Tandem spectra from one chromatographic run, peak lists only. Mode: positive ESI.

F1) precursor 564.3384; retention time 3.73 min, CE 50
1. 70.0649, 100%
2. 102.0565, 27%
3. 61.9162, 22%
4. 229.1537, 21%

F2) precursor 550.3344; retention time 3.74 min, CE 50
1. 138.8357, 100%
2. 533.2127, 89%
3. 213.0515, 87%
4. 491.9404, 80%

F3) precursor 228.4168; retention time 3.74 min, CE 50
1. 70.0650, 100%
2. 211.1439, 4%

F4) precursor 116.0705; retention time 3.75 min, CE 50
1. 70.0650, 100%
2. 116.0705, 20%

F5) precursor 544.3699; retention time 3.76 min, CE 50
1. 70.0651, 100%
2. 72.0807, 20%
3. 229.1537, 19%
4. 431.6798, 9%

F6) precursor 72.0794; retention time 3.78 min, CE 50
1. 55.0541, 100%
2. 72.0807, 84%
3. 57.0572, 15%

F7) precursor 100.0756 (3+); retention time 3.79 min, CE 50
1. 100.0755, 100%
2. 56.0494, 12%
3. 228.4074, 5%
4. 82.0653, 3%
5. 228.4394, 2%
6. 72.0807, 1%
7. 55.0539, 1%
8. 228.1167, 1%
9. 62.2005, 1%
10. 69.5636, 1%

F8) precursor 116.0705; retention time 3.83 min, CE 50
1. 70.0650, 100%
2. 116.0705, 20%

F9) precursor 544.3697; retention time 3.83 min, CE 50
1. 70.0650, 100%
2. 72.0807, 23%
3. 444.2177, 16%
4. 86.0970, 15%

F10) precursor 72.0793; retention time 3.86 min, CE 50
1. 55.0542, 100%
2. 72.0807, 88%
3. 57.0572, 14%

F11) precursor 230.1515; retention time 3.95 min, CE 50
1. 70.0650, 100%
2. 71.0683, 51%
3. 86.0963, 4%

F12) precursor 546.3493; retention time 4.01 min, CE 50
1. 70.0650, 100%
2. 282.0936, 30%
3. 493.0793, 29%
4. 91.9344, 26%

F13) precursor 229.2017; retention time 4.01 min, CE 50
1. 70.0650, 100%

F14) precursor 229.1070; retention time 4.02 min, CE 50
1. 70.0650, 100%

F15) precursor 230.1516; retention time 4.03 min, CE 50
1. 70.0650, 100%
2. 71.0683, 50%

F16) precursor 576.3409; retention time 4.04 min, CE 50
1. 70.0651, 100%
2. 134.8797, 28%
3. 107.8753, 24%
4. 236.7318, 23%

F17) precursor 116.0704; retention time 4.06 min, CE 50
1. 70.0650, 100%
2. 116.0705, 21%

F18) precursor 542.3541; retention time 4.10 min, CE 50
1. 228.4290, 100%
2. 228.3969, 39%
3. 70.0652, 22%
4. 86.4970, 16%
5. 517.9467, 15%
6. 431.9300, 14%
7. 64.4617, 13%
8. 237.3098, 12%
9. 74.2958, 12%

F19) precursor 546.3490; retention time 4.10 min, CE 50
1. 228.4178, 100%
2. 70.0650, 39%
3. 228.4439, 12%
4. 59.4705, 9%
5. 68.3544, 9%
6. 220.7483, 9%

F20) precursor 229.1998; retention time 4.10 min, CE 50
1. 70.0650, 100%

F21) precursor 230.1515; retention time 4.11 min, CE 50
1. 70.0650, 100%
2. 71.0683, 51%

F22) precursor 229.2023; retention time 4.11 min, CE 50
1. 70.0650, 100%

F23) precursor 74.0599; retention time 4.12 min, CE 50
1. 74.0600, 100%
2. 56.0495, 86%
3. 57.0446, 43%
4. 57.0334, 41%
5. 46.0651, 7%
6. 67.2081, 6%

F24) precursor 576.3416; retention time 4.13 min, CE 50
1. 70.0651, 100%
2. 229.1546, 22%
3. 523.8758, 20%
4. 69.0787, 17%

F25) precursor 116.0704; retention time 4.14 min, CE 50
1. 70.0650, 100%
2. 116.0705, 20%

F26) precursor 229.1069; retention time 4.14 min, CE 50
1. 70.0650, 100%

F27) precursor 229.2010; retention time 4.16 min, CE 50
1. 70.0650, 100%

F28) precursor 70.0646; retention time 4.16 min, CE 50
1. 70.0650, 100%
2. 43.0542, 1%
3. 68.0492, 1%
4. 41.0385, 1%

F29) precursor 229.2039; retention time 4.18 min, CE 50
1. 70.0650, 100%

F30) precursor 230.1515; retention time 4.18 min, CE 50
1. 70.0650, 100%
2. 71.0683, 54%

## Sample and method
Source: Escherichia coli
MS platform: Thermo Orbitrap Exploris 240
Sample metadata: time: 2 h; dose: 4x MIC; material: culture supernatant; strain: clinical isolate
Title: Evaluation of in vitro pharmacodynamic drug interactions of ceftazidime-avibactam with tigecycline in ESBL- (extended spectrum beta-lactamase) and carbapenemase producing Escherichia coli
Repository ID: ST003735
